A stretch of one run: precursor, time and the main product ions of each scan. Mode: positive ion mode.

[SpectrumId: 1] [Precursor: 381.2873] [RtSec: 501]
190.9142 : 75%
217.1002 : 85%
226.9457 : 80%
288.9739 : 68%
295.2227 : 68%
301.2895 : 73%
318.8252 : 78%
357.2216 : 86%
358.1815 : 70%
379.1484 : 100%
//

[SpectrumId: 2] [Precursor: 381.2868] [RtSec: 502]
264.9294 : 58%
267.1304 : 70%
295.1548 : 100%
306.2715 : 64%
333.8722 : 78%
356.0345 : 61%
360.8847 : 68%
362.8683 : 72%
378.4092 : 84%
379.3351 : 58%
//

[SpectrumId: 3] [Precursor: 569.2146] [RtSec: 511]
158.9662 : 77%
226.9553 : 93%
228.9536 : 41%
299.1936 : 69%
327.2178 : 42%
329.1938 : 50%
362.9277 : 94%
430.9136 : 100%
435.1699 : 60%
458.8166 : 42%
//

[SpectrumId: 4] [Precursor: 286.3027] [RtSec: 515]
97.0622 : 19%
113.0634 : 13%
158.9706 : 18%
220.9326 : 22%
225.9102 : 15%
242.2542 : 13%
244.1570 : 19%
263.9782 : 13%
284.2564 : 14%
284.2931 : 100%
//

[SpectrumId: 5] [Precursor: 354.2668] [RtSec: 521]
125.1344 : 32%
216.9280 : 34%
220.9330 : 57%
242.2481 : 30%
248.9448 : 33%
288.9185 : 54%
312.2855 : 29%
313.3169 : 41%
331.3008 : 37%
336.2727 : 100%
//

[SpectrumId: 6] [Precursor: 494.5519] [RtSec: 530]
158.9640 : 56%
188.1008 : 41%
226.9554 : 100%
241.2669 : 46%
288.9201 : 42%
421.8622 : 48%
424.8902 : 46%
462.3109 : 47%
485.3260 : 57%
488.9781 : 49%
//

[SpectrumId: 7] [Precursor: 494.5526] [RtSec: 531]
220.9358 : 20%
224.9269 : 21%
226.9507 : 47%
242.2865 : 43%
270.3140 : 37%
288.9228 : 100%
363.1416 : 21%
371.2653 : 19%
381.6571 : 19%
459.2773 : 20%
//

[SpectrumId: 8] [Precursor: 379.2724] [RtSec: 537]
151.0933 : 36%
295.1916 : 60%
296.1928 : 63%
299.8901 : 38%
313.2056 : 41%
322.2156 : 40%
331.2126 : 100%
333.0193 : 42%
358.1985 : 39%
361.3357 : 36%
//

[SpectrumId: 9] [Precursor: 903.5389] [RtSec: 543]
226.9482 : 100%
460.2298 : 95%
492.2487 : 45%
519.2491 : 43%
520.2425 : 62%
521.2448 : 64%
548.2794 : 64%
634.8685 : 48%
886.5639 : 44%
890.4752 : 40%
//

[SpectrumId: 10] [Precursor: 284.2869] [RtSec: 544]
88.0775 : 70%
102.0913 : 80%
130.1230 : 67%
171.0247 : 64%
187.0831 : 77%
221.0472 : 70%
240.1602 : 78%
247.2411 : 64%
255.8969 : 65%
268.3148 : 100%
//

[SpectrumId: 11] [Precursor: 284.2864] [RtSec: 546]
109.1003 : 78%
116.1051 : 87%
172.0570 : 72%
172.0805 : 74%
172.1667 : 71%
245.8721 : 74%
247.2441 : 90%
265.2523 : 100%
282.1623 : 78%
282.2836 : 94%
//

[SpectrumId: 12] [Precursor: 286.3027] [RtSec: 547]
99.1179 : 16%
116.1034 : 14%
211.1301 : 12%
220.9340 : 57%
239.9821 : 10%
269.2990 : 16%
273.1855 : 11%
284.2917 : 100%
//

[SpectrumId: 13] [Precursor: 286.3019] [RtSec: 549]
121.0972 : 22%
220.9329 : 26%
236.0334 : 24%
247.9560 : 24%
249.9470 : 25%
253.1638 : 21%
258.1953 : 22%
261.1429 : 24%
284.2928 : 100%
284.3326 : 24%
//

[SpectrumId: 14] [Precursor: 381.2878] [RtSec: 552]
109.0716 : 84%
144.0929 : 85%
158.9580 : 82%
166.0950 : 95%
231.1480 : 100%
232.9277 : 91%
281.2046 : 80%
365.3366 : 87%
378.2967 : 91%
378.9744 : 87%
//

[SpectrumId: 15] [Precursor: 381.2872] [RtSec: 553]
120.9307 : 85%
127.1134 : 89%
158.9605 : 84%
184.8876 : 89%
195.1340 : 91%
221.1573 : 82%
252.8723 : 98%
331.2041 : 84%
360.7099 : 100%
379.2920 : 96%
//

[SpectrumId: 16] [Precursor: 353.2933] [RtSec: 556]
99.0605 : 64%
197.0740 : 49%
219.1817 : 51%
220.9388 : 52%
288.0850 : 48%
295.2888 : 96%
296.2909 : 54%
312.9568 : 49%
313.2905 : 71%
331.3008 : 100%
//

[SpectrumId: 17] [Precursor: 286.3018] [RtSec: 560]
95.0859 : 31%
158.9680 : 47%
212.8287 : 29%
220.9152 : 31%
220.9359 : 35%
238.0348 : 31%
268.2971 : 29%
284.2925 : 100%
284.3298 : 60%
//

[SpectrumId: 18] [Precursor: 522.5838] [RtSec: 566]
117.0924 : 65%
195.1153 : 45%
232.1940 : 50%
320.8628 : 100%
373.3091 : 44%
480.1682 : 54%
480.2720 : 59%
489.7979 : 47%
510.8412 : 44%
518.8301 : 44%
//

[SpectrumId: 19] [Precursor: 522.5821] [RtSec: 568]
184.8851 : 76%
198.1176 : 42%
222.1502 : 43%
264.7932 : 40%
320.8604 : 58%
388.8499 : 45%
488.3175 : 44%
518.8286 : 46%
520.3439 : 51%
520.5891 : 100%
//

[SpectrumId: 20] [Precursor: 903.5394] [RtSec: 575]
226.9537 : 17%
460.2277 : 27%
461.2367 : 17%
492.2524 : 22%
493.2567 : 16%
520.2463 : 100%
548.2720 : 18%
575.2633 : 19%
606.2791 : 49%
886.5540 : 17%
//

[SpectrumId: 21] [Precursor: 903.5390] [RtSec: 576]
226.9497 : 76%
460.2246 : 46%
492.2500 : 41%
519.2367 : 73%
520.2433 : 100%
521.2512 : 54%
548.2738 : 34%
606.2820 : 62%
607.2891 : 45%
886.5521 : 55%
//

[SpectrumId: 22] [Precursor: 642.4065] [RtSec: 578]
306.8943 : 88%
380.2765 : 92%
424.8926 : 100%
442.8735 : 80%
448.4040 : 76%
510.8449 : 86%
532.9717 : 78%
552.7726 : 86%
561.2609 : 97%
607.4160 : 98%
//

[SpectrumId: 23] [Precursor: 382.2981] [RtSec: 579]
147.9408 : 76%
167.0761 : 84%
208.9808 : 71%
226.9486 : 90%
243.9427 : 100%
244.9280 : 94%
316.0166 : 71%
334.8141 : 86%
338.9898 : 80%
380.1737 : 82%
//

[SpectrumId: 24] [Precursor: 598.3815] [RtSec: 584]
226.9534 : 99%
315.2219 : 90%
356.9103 : 67%
380.2780 : 87%
381.2295 : 66%
579.5211 : 78%
588.4283 : 76%
595.3964 : 73%
596.2661 : 72%
596.4233 : 100%
//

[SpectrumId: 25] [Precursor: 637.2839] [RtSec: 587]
226.9530 : 100%
294.9434 : 33%
362.9333 : 57%
430.9131 : 62%
503.2412 : 30%
515.2493 : 34%
559.2693 : 48%
566.8859 : 32%
587.2577 : 30%
619.2858 : 59%
//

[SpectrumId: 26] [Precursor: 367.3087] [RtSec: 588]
90.9723 : 47%
107.9647 : 49%
167.0331 : 43%
184.8856 : 100%
199.0603 : 59%
250.8894 : 71%
301.2198 : 40%
350.2566 : 71%
351.2195 : 38%
365.3453 : 56%
//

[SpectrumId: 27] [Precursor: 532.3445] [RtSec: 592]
175.1286 : 51%
222.1416 : 62%
226.9531 : 83%
323.2695 : 51%
367.3144 : 75%
434.8915 : 53%
496.8524 : 100%
521.8638 : 86%
529.3598 : 100%
530.3910 : 61%
//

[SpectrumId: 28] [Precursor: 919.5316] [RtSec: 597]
226.9517 : 53%
531.2327 : 66%
551.2466 : 40%
570.2542 : 41%
591.2537 : 100%
592.2593 : 66%
627.3241 : 53%
677.3042 : 57%
679.3116 : 40%
907.5266 : 38%
//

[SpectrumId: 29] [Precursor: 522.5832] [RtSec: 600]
223.1332 : 53%
270.3182 : 80%
320.8632 : 44%
388.8395 : 48%
432.3545 : 59%
432.4249 : 56%
489.8316 : 50%
515.3616 : 44%
520.3983 : 43%
520.5836 : 100%
//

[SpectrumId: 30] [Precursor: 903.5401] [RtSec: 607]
460.2220 : 31%
492.2479 : 27%
505.2192 : 25%
519.2364 : 32%
520.2441 : 100%
521.2462 : 48%
606.2811 : 48%
607.2829 : 27%
635.2838 : 30%
886.5569 : 26%
//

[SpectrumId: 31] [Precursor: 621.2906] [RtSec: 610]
226.9587 : 67%
263.1505 : 22%
433.2346 : 27%
459.2182 : 23%
534.2661 : 31%
560.5460 : 24%
561.2838 : 100%
562.2850 : 93%
593.2737 : 33%
619.4363 : 26%
//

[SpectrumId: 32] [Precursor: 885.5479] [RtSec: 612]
226.9526 : 16%
413.2707 : 26%
415.2826 : 9%
494.5618 : 100%
495.2980 : 44%
495.5692 : 53%
496.3068 : 23%
496.5750 : 17%
559.2301 : 9%
806.7656 : 9%
//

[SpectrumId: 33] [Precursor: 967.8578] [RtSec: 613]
226.9501 : 13%
352.8983 : 9%
434.7919 : 9%
494.5656 : 100%
495.3008 : 16%
495.5677 : 31%
548.8276 : 11%
691.7651 : 10%
692.3777 : 13%
889.2004 : 10%
//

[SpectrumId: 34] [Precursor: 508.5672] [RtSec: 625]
158.9680 : 79%
226.9524 : 77%
284.2993 : 62%
303.9669 : 100%
306.9009 : 92%
335.8066 : 70%
371.1642 : 83%
373.2124 : 64%
471.8055 : 64%
487.8214 : 83%
//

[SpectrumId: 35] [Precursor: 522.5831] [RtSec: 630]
158.9673 : 50%
159.9651 : 41%
252.8772 : 65%
270.3137 : 41%
320.8637 : 78%
388.8508 : 57%
388.9261 : 41%
456.8294 : 50%
519.9928 : 54%
520.5814 : 100%
//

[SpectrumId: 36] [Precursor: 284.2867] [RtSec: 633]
135.0485 : 100%
173.1535 : 82%
192.8722 : 71%
242.1549 : 70%
243.8862 : 75%
254.1721 : 70%
261.1817 : 95%
266.2820 : 93%
268.3095 : 80%
282.1938 : 70%
//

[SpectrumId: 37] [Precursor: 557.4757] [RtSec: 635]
216.9210 : 9%
217.1302 : 10%
220.9330 : 16%
226.9534 : 12%
279.1933 : 100%
280.1925 : 12%
353.8115 : 10%
423.2698 : 10%
526.3184 : 10%
555.8463 : 12%
//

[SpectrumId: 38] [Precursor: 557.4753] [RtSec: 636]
90.9739 : 12%
270.2853 : 13%
279.1924 : 100%
280.1933 : 18%
281.1974 : 12%
294.9343 : 12%
313.8978 : 12%
322.2251 : 13%
533.4374 : 13%
554.4695 : 12%
//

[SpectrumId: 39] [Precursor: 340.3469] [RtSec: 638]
165.1676 : 42%
178.1624 : 33%
191.9000 : 33%
275.2683 : 33%
281.9057 : 35%
295.8865 : 53%
303.3243 : 49%
310.9177 : 37%
338.3377 : 100%
338.4075 : 36%
//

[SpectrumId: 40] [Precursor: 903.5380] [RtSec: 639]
226.9514 : 100%
362.9256 : 42%
460.2249 : 62%
519.2346 : 50%
520.2437 : 50%
521.2486 : 59%
548.2792 : 47%
575.2702 : 34%
606.2820 : 60%
634.8726 : 43%
//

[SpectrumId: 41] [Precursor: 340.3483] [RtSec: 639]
96.0897 : 35%
163.1453 : 39%
181.1609 : 25%
303.3050 : 31%
322.3389 : 45%
338.3430 : 100%
//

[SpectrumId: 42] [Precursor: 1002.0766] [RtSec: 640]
226.9518 : 30%
388.8477 : 8%
430.9218 : 12%
457.8525 : 8%
493.5558 : 8%
494.5640 : 100%
495.5644 : 29%
496.5689 : 14%
874.9050 : 9%
934.2198 : 8%
//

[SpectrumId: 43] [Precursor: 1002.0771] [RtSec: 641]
226.9516 : 12%
279.1973 : 12%
430.9149 : 14%
457.8368 : 9%
494.5659 : 100%
495.5686 : 26%
522.6216 : 8%
812.8892 : 9%
864.7510 : 9%
891.7606 : 8%
//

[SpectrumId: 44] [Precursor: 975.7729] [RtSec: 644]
226.9493 : 40%
279.1926 : 100%
280.2032 : 12%
294.9383 : 12%
362.9332 : 16%
430.9155 : 28%
441.2961 : 24%
557.4903 : 92%
558.4902 : 41%
972.6881 : 20%
//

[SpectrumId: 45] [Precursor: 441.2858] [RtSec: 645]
184.8843 : 4%
214.2642 : 4%
262.8814 : 5%
306.8901 : 4%
308.9000 : 4%
372.1612 : 5%
438.2910 : 5%
438.5015 : 100%
439.2825 : 7%
439.5014 : 73%
//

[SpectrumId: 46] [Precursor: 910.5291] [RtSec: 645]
226.9491 : 50%
430.9133 : 14%
441.2921 : 10%
494.5637 : 100%
495.5648 : 16%
496.5627 : 11%
557.4849 : 15%
634.8950 : 9%
702.8561 : 17%
906.5643 : 9%
//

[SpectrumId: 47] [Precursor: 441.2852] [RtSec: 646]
158.9632 : 4%
226.9494 : 3%
306.8903 : 5%
315.1557 : 6%
371.1644 : 6%
438.2713 : 5%
438.5050 : 100%
438.7643 : 3%
439.2728 : 4%
439.5100 : 73%
//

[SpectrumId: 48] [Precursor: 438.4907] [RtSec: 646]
125.9800 : 52%
235.9092 : 52%
242.2828 : 100%
277.1356 : 58%
292.2465 : 65%
301.1763 : 64%
344.0236 : 64%
344.2378 : 53%
371.1696 : 73%
398.8398 : 58%
//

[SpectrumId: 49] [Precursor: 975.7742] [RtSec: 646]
226.9534 : 18%
279.1938 : 67%
280.1974 : 18%
430.9130 : 10%
441.3013 : 15%
442.2977 : 9%
495.5684 : 11%
557.4918 : 100%
558.4943 : 40%
702.8608 : 15%
//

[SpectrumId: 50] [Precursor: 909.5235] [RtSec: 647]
226.9502 : 35%
362.9271 : 11%
430.9138 : 10%
492.2597 : 12%
494.5654 : 100%
495.5734 : 35%
537.2315 : 12%
613.2463 : 11%
634.8746 : 12%
905.5777 : 12%
//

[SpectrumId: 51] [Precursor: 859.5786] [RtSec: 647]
226.9543 : 60%
227.9575 : 11%
438.5053 : 27%
439.5060 : 26%
441.2995 : 100%
442.3004 : 44%
482.3215 : 14%
494.5690 : 14%
671.3886 : 12%
728.7800 : 19%
//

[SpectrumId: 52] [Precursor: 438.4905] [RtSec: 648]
158.9675 : 34%
226.1028 : 40%
226.9565 : 100%
243.2850 : 35%
286.3094 : 42%
303.8986 : 34%
371.1667 : 58%
382.2855 : 36%
436.2730 : 44%
436.4851 : 40%
//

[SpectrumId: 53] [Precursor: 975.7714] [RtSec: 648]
226.9517 : 51%
279.1949 : 100%
280.1980 : 20%
294.9402 : 17%
430.9120 : 15%
441.3037 : 25%
557.4939 : 73%
558.4932 : 46%
559.5012 : 18%
702.8688 : 19%
//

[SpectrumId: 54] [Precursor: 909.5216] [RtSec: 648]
226.9524 : 18%
362.9285 : 20%
430.9087 : 13%
494.5681 : 100%
495.5720 : 31%
537.2266 : 13%
555.2348 : 13%
581.2098 : 15%
631.2548 : 22%
770.8505 : 12%
//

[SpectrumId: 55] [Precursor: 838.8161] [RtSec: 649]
158.9652 : 13%
226.9521 : 100%
362.9292 : 26%
430.9081 : 39%
441.2984 : 48%
498.9103 : 25%
566.8901 : 42%
634.8785 : 31%
702.8646 : 46%
770.8406 : 19%
//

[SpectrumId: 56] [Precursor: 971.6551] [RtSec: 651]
226.9508 : 37%
279.1949 : 60%
280.1954 : 12%
441.2986 : 35%
494.5610 : 13%
557.4921 : 100%
558.4957 : 23%
566.8893 : 8%
702.8642 : 12%
838.8454 : 9%
//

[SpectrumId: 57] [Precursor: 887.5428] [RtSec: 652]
226.9771 : 55%
531.3017 : 24%
559.2891 : 28%
591.3294 : 100%
592.3306 : 58%
593.3316 : 19%
608.3228 : 21%
609.3391 : 57%
610.3395 : 25%
869.6530 : 25%
//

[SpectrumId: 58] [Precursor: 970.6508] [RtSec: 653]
226.9766 : 46%
279.2225 : 100%
362.9690 : 12%
441.3502 : 22%
442.3448 : 13%
557.5511 : 79%
558.5555 : 15%
566.9554 : 14%
578.3564 : 16%
579.3533 : 18%
//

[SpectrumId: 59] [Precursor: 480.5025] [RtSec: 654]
206.0679 : 7%
276.9729 : 7%
312.3578 : 8%
330.9221 : 6%
412.3022 : 7%
430.9547 : 8%
441.3440 : 100%
442.3458 : 28%
468.9456 : 6%
480.4987 : 7%
//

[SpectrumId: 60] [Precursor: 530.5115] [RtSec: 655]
158.9645 : 33%
181.1983 : 9%
226.9510 : 100%
379.9120 : 10%
398.3562 : 11%
398.8211 : 10%
430.9136 : 14%
444.3715 : 12%
460.7827 : 10%
523.6077 : 13%
//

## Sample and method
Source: Cyanobacteria
Mass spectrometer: maXis
Preparation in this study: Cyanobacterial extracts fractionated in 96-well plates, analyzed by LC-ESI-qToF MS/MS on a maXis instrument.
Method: LC-ESI-qToF MS/MS, maXis
Title: Cyanobacteria
Repository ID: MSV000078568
